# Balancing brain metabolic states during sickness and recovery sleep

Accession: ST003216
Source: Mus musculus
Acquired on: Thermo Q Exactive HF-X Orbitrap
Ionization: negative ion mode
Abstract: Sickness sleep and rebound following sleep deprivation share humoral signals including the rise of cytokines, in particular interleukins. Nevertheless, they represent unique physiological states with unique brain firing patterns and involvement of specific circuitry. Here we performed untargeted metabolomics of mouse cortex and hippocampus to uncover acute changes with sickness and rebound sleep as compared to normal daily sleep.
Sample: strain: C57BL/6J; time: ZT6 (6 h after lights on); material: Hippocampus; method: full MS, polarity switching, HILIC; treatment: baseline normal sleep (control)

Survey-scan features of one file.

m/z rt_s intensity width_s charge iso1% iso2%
78.919 349 1.3e6 5 - - -
95.980 349 7.1e5 14 - - -
252.935 350 3.5e5 18 - - -
130.087 351 4.2e6 6 - - -
102.056 352 6.9e5 40 - - -
76.970 352 6.5e5 6 - - -
121.029 353 4.1e6 14 - - -
283.264 353 1.6e6 103 - - -
272.944 353 9.9e5 22 1 7 -
142.917 353 5.2e5 20 - - -
140.919 353 4.4e5 19 - - -
138.020 354 3.5e6 6 - - -
270.946 354 9.8e5 24 - - -
320.092 354 3.4e5 22 - - -
174.957 355 4.7e5 25 - - -
123.022 355 4.7e5 25 - - -
132.030 355 4.0e5 24 - - -
129.092 356 2.4e6 7 - - -
93.001 356 6.7e5 7 - - -
138.020 358 3.6e6 5 - - -
143.108 358 3.2e6 12 - - -
106.041 359 2.5e6 5 - - -
107.036 359 1.8e6 6 - - -
132.057 359 8.2e5 6 - - -
76.970 359 7.3e5 11 - - -
172.958 359 6.7e5 59 - - -
83.025 359 6.2e5 5 - - -
163.062 359 5.7e5 5 - - -
136.101 359 5.3e5 12 - - -
148.052 359 5.2e5 5 - - -
136.052 359 5.0e5 5 - - -
82.041 359 4.6e5 5 - - -
124.052 359 4.2e5 5 - - -
122.036 359 3.9e5 8 - - -
134.036 359 3.7e5 6 - - -
145.052 359 3.6e5 5 - - -
91.030 359 3.2e5 5 - - -
150.067 359 3.0e5 5 - - -
95.980 361 8.3e5 20 - - -
264.109 361 3.8e5 16 - - -
101.061 362 4.4e6 15 - - -
93.035 362 3.7e6 19 - - -
138.020 362 3.6e6 23 - - -
169.098 362 1.2e6 135 1 10 -
115.040 362 9.1e5 21 1 8 -
123.022 362 5.7e5 10 - - -
155.046 362 5.7e5 25 - - -
178.072 362 4.4e5 17 - - -
116.072 362 3.6e5 17 - - -
174.957 363 5.5e5 9 - - -
173.009 364 8.7e5 17 - - -
93.001 365 7.1e5 45 - - -
106.041 368 2.2e6 7 - - -
107.036 368 1.7e6 7 - - -
132.057 368 8.5e5 5 - - -
163.062 368 5.3e5 5 - - -
148.052 368 4.3e5 6 - - -
136.052 368 3.8e5 5 - - -
91.030 368 3.5e5 5 - - -
151.026 369 3.4e5 5 - - -
94.990 369 3.3e5 5 - - -
129.092 370 2.3e6 8 - - -
123.021 370 5.9e5 5 - - -
91.022 372 4.6e6 17 - - -
163.062 372 1.0e6 6 - - -
91.030 372 1.0e6 6 - - -
159.067 372 9.3e5 6 - - -
171.067 372 8.7e5 6 - - -
157.051 372 7.5e5 6 - - -
115.040 375 9.5e5 17 - - -
124.991 375 3.7e5 9 - - -
147.068 377 3.6e6 6 - - -
91.030 377 3.6e6 5 - - -
136.052 377 3.4e6 5 - - -
134.036 377 3.4e6 3 - - -
120.057 377 3.2e6 5 - - -
122.036 377 3.2e6 6 - - -
89.024 377 3.1e6 25 - - -
83.025 377 3.0e6 7 - - -
173.083 377 2.6e6 5 - - -
150.067 377 2.5e6 6 - - -
82.041 377 2.4e6 5 - - -
130.041 377 2.3e6 5 - - -
124.052 377 2.2e6 5 - - -
105.046 377 2.0e6 5 - - -
123.056 377 2.0e6 5 - - -
177.078 377 2.0e6 5 - - -
162.067 377 1.9e6 5 - - -
118.041 377 1.9e6 6 - - -
108.020 377 1.8e6 5 - - -
189.078 377 1.7e6 5 - - -
146.072 377 1.7e6 5 - - -
92.025 377 1.6e6 5 - - -
187.062 377 1.6e6 5 - - -
161.047 377 1.3e6 5 - - -
149.047 377 1.2e6 3 - - -
110.036 377 1.1e6 6 - - -
173.047 377 1.1e6 5 - - -
95.025 377 1.0e6 6 - - -
216.089 377 9.8e5 10 - - -
108.057 377 9.5e5 9 - - -
184.063 377 9.4e5 6 - - -
201.078 377 9.3e5 5 - - -
166.062 377 9.2e5 6 - - -
111.020 377 9.2e5 5 - - -
138.067 377 9.2e5 3 - - -
185.083 377 9.1e5 5 - - -
159.031 377 8.9e5 5 - - -
178.062 377 8.2e5 5 - - -
135.066 377 7.8e5 6 - - -
179.057 377 7.4e5 5 - - -
125.036 377 7.0e5 5 - - -
127.051 377 6.7e5 5 - - -
139.051 377 6.6e5 9 - - -
111.056 377 6.5e5 7 - - -
87.009 377 6.3e5 32 - - -
134.047 377 6.1e5 5 - - -
113.036 377 5.6e5 6 - - -
97.041 377 5.4e5 5 - - -
182.047 377 5.4e5 10 - - -
237.090 377 5.3e5 5 - - -
177.042 377 5.2e5 8 - - -
81.046 377 5.1e5 6 - - -
138.031 377 4.7e5 6 - - -
199.062 377 4.7e5 5 - - -
164.083 377 4.6e5 9 - - -
143.036 377 4.2e5 5 - - -
215.093 377 3.7e5 6 - - -
112.015 377 3.7e5 3 - - -
185.046 377 3.4e5 6 - - -
242.104 377 3.3e5 6 - - -
201.042 377 3.2e5 10 - - -
169.052 377 3.2e5 9 - - -
227.069 377 3.2e5 5 - - -
82.030 377 3.0e5 9 - - -
256.095 377 3.0e5 10 - - -
112.040 377 3.0e5 9 - - -
135.031 378 2.7e6 11 1 5 -
129.092 378 2.4e6 8 - - -
174.957 378 7.4e5 14 - - -
449.024 378 4.7e5 14 1 13 -
105.019 378 4.4e5 33 - - -
350.109 378 3.4e5 25 - - -
95.980 379 8.9e5 6 - - -
478.161 379 8.3e5 12 1 17 -
123.022 379 6.2e5 10 - - -
535.154 379 4.2e5 9 1 25 -
268.071 379 3.9e5 12 - - -
66.769 379 3.0e5 11 - - -
85.029 380 1.0e6 23 - - -
391.065 380 6.0e5 21 - - -
135.945 380 5.9e5 96 - - -
254.015 380 3.8e5 37 - - -
148.044 381 5.8e5 5 - - -
151.026 382 4.4e6 18 1 5 5
157.123 382 4.2e6 19 - - -
107.036 382 3.1e6 5 - - -
129.092 382 2.4e6 7 - - -
154.057 382 9.8e5 5 - - -
131.036 385 3.9e6 8 - - -
136.052 385 3.7e6 7 - - -
148.052 385 3.4e6 6 - - -
82.041 385 3.3e6 5 - - -
83.025 385 3.3e6 5 - - -
122.036 385 2.4e6 6 - - -
159.067 385 2.4e6 5 - - -
91.030 385 2.4e6 5 - - -
134.036 385 2.3e6 6 - - -
147.068 385 2.2e6 8 - - -
150.067 385 2.1e6 7 - - -
157.052 385 2.1e6 5 - - -
124.052 385 2.0e6 5 - - -
120.057 385 1.8e6 5 - - -
173.083 385 1.7e6 5 - - -
108.020 385 1.5e6 5 - - -
123.056 385 1.5e6 5 - - -
162.067 385 1.3e6 9 - - -
118.041 385 1.2e6 8 - - -
92.025 385 1.2e6 5 - - -
130.041 385 1.1e6 8 - - -
149.047 385 1.1e6 7 - - -
189.078 385 1.1e6 5 - - -
110.036 385 1.0e6 8 - - -
172.063 385 9.9e5 6 - - -
135.066 385 9.2e5 5 - - -
95.025 385 9.0e5 6 - - -
105.046 385 8.7e5 5 - - -
138.067 385 8.2e5 6 - - -
166.061 385 8.1e5 6 - - -
125.036 385 7.8e5 7 - - -
111.020 385 7.5e5 5 - - -
127.051 385 7.2e5 7 - - -
161.047 385 7.0e5 5 - - -
173.046 385 6.9e5 5 - - -
179.057 385 6.7e5 5 - - -
184.063 385 6.5e5 7 - - -
159.031 385 6.3e5 6 - - -
137.036 385 5.9e5 5 - - -
113.036 385 5.6e5 5 - - -
111.056 385 5.5e5 5 - - -
97.041 385 5.3e5 5 - - -
81.046 385 5.0e5 11 - - -
201.078 385 4.6e5 6 - - -
114.020 385 4.3e5 5 - - -
177.041 385 4.2e5 5 - - -
121.029 387 4.2e6 28 - - -
143.108 387 3.2e6 20 - - -
170.997 387 7.5e5 99 - - -
129.092 388 2.4e6 20 - - -
173.009 388 1.8e6 24 - - -
174.957 388 9.2e5 10 - - -
102.056 388 7.2e5 38 - - -
142.998 388 4.8e5 21 - - -
91.022 389 4.6e6 5 - - -
157.123 389 3.9e6 34 - - -
138.020 389 3.7e6 16 - - -
73.029 389 2.0e6 28 - - -
147.030 389 1.5e6 26 - - -
166.994 389 1.4e6 61 - - -
87.009 389 9.0e5 15 - - -
148.044 390 2.3e6 11 - - -
163.061 390 1.4e6 11 - - -
96.977 390 6.7e5 126 - - -
208.986 391 1.1e6 6 - - -
101.061 393 4.2e6 14 - - -
93.035 393 3.8e6 24 - - -
152.996 393 1.3e6 27 - - -
76.970 393 8.7e5 17 - - -
78.959 393 4.1e5 36 - - -
196.065 394 7.2e5 6 - - -
173.057 394 5.1e5 14 - - -
91.022 395 4.5e6 14 - - -
123.022 395 6.2e5 16 - - -
173.083 395 3.0e5 6 - - -
82.041 395 3.0e5 8 - - -
107.036 396 2.3e6 5 - - -
106.041 396 1.6e6 7 - - -
132.057 396 1.2e6 7 - - -
121.052 396 9.5e5 8 - - -
109.041 396 8.2e5 7 - - -
133.052 396 4.9e5 6 - - -
148.052 396 4.7e5 7 - - -
147.068 396 4.3e5 5 - - -
131.036 396 4.3e5 5 - - -
136.051 396 3.8e5 7 - - -
226.012 396 3.4e5 9 - - -
157.052 396 3.2e5 5 - - -
134.036 396 3.0e5 9 - - -
120.057 396 3.0e5 5 - - -
89.024 398 1.7e6 29 - - -
87.009 398 9.0e5 7 - - -
147.030 399 1.7e6 14 - - -
197.808 399 3.8e5 8 - - -
195.811 399 3.4e5 7 - - -
222.098 400 4.3e5 16 - - -
138.020 402 3.4e6 7 - - -
196.065 402 1.7e6 8 - - -
258.075 402 4.5e5 14 - - -
91.022 403 4.2e6 17 - - -
174.957 403 1.3e6 19 - - -
372.971 403 9.2e5 70 1 11 -
87.009 404 1.0e6 6 - - -
132.057 404 4.1e5 5 - - -
165.019 405 9.6e5 41 - - -
92.928 405 6.2e5 8 - - -
94.990 405 3.7e5 8 - - -
143.108 406 2.7e6 5 - - -
138.020 407 3.2e6 9 - - -
187.097 407 9.8e5 10 1 11 -
93.045 408 3.7e5 9 - - -
196.065 410 2.3e6 8 - - -
203.083 410 2.3e6 10 1 11 8
92.928 410 8.4e5 6 - - -
142.998 410 7.9e5 23 - - -
316.981 410 3.7e5 11 - - -
94.990 410 3.6e5 6 - - -
334.991 410 3.0e5 9 - - -
94.925 411 6.5e5 11 - - -
111.009 412 1.0e6 33 - - -
242.078 412 1.0e6 9 1 10 -
239.004 412 6.2e5 8 - - -
278.055 413 7.7e5 9 1 11 30
117.019 413 7.6e5 166 - - -
209.030 413 7.1e5 27 - - -
189.004 413 7.0e5 25 1 9 -
143.108 414 2.8e6 14 - - -
196.065 414 2.6e6 5 - - -
212.023 414 3.3e5 7 - - -
173.009 415 4.1e6 15 1 6 -
181.029 415 1.8e6 7 - - -
87.009 415 1.4e6 11 - - -
294.993 415 1.3e6 25 1 6 -
156.946 415 4.2e5 44 - - -
198.954 415 3.7e5 79 - - -
293.997 415 3.6e5 20 - - -
92.928 416 1.2e6 6 - - -
258.921 416 8.3e5 21 - - -
189.040 416 5.7e5 9 - - -
209.934 416 4.3e5 18 1 19 40
276.931 416 3.8e5 19 - - -
208.935 417 4.5e6 18 - - -
196.065 417 2.6e6 8 1 7 5
243.062 417 2.0e6 10 1 10 -
210.932 417 1.7e6 17 - - -
256.059 417 1.5e6 11 1 13 33
312.908 417 1.0e6 21 1 23 43
145.014 417 8.2e5 23 - - -
99.009 417 6.9e5 35 - - -
286.912 417 6.4e5 17 - - -
232.925 417 4.4e5 20 - - -
94.990 417 3.6e5 12 - - -
288.909 417 3.3e5 15 - - -
217.030 417 3.2e5 17 - - -
134.865 417 3.1e5 27 - - -
211.039 417 3.0e5 10 - - -
330.919 419 1.0e6 16 1 28 43
94.925 419 8.5e5 10 - - -
123.022 419 5.4e5 19 - - -
178.054 419 4.8e5 25 - - -
70.946 419 4.5e5 11 - - -
72.943 419 4.2e5 9 - - -
228.009 419 3.7e5 19 - - -
142.998 420 1.4e6 11 1 5 -
215.033 420 9.2e5 18 - - -
130.957 420 7.5e5 14 - - -
147.030 421 2.7e6 24 - - -
174.957 421 1.6e6 15 - - -
226.012 421 1.2e6 17 - - -
99.009 421 7.3e5 19 - - -
134.895 421 6.0e5 24 - - -
132.868 421 5.5e5 28 - - -
390.981 421 3.2e5 70 - - -
132.030 421 3.0e5 10 - - -
85.029 422 9.8e5 23 - - -
145.014 422 9.7e5 25 - - -
91.022 423 4.6e6 8 - - -
115.076 423 4.5e6 17 - - -
101.061 423 4.1e6 24 - - -
93.035 423 3.5e6 15 - - -
171.139 423 1.3e6 9 - - -
92.928 423 5.9e5 5 - - -
122.085 424 3.8e6 5 - - -
157.123 424 3.7e6 6 - - -
138.020 424 3.6e6 10 - - -
143.108 424 3.0e6 5 - - -
174.041 424 9.2e5 30 - - -
158.046 424 6.7e5 9 - - -
252.066 425 1.2e6 14 1 7 5
172.958 426 1.0e6 5 - - -
242.080 426 3.0e5 10 - - -
101.061 428 4.2e6 6 - - -
121.029 428 4.0e6 20 - - -
157.123 428 3.9e6 6 - - -
93.035 428 3.8e6 23 - - -
138.020 428 3.6e6 15 - - -
115.040 428 8.8e5 54 - - -
336.898 429 4.0e5 61 1 32 17
95.980 430 9.9e5 53 - - -
123.902 430 4.5e5 71 - - -
147.030 431 2.8e6 10 - - -
85.029 431 9.6e5 12 - - -
107.036 431 6.5e5 7 - - -
106.041 431 6.3e5 5 - - -
333.095 431 5.4e5 10 1 15 -
132.057 431 4.3e5 9 - - -
109.041 431 3.4e5 6 - - -
115.076 432 4.4e6 17 - - -
89.024 432 1.4e6 10 - - -
111.020 432 7.2e5 5 - - -
129.092 433 2.2e6 11 - - -
151.061 433 1.2e6 12 1 4 -
152.996 434 6.7e5 9 - - -
287.052 435 1.3e6 9 1 10 -
101.061 437 3.9e6 9 - - -
114.056 437 2.0e6 5 - - -
121.029 438 3.7e6 9 - - -
93.001 438 6.4e5 50 - - -
147.030 439 3.2e6 6 - - -
120.070 439 3.0e6 6 - - -
94.990 439 4.6e5 18 - - -
143.108 440 3.0e6 7 - - -
73.029 440 2.0e6 7 - - -
219.175 441 2.9e6 67 - - -
139.984 441 1.7e6 9 - - -
95.980 441 1.1e6 27 - - -
172.958 441 1.1e6 8 - - -
85.029 441 1.0e6 8 - - -
151.040 441 7.0e5 73 - - -
91.022 442 4.6e6 8 - - -
114.056 442 3.5e6 5 1 5 -
76.970 442 8.9e5 31 - - -
73.029 443 1.9e6 10 - - -
111.009 443 1.5e6 34 - - -
94.990 445 5.4e5 6 - - -
147.030 446 3.5e6 7 - - -
143.108 446 3.0e6 16 - - -
211.001 446 2.9e6 10 1 5 -
129.092 446 2.3e6 11 - - -
87.009 446 2.3e6 31 - - -
165.040 446 2.0e6 11 - - -
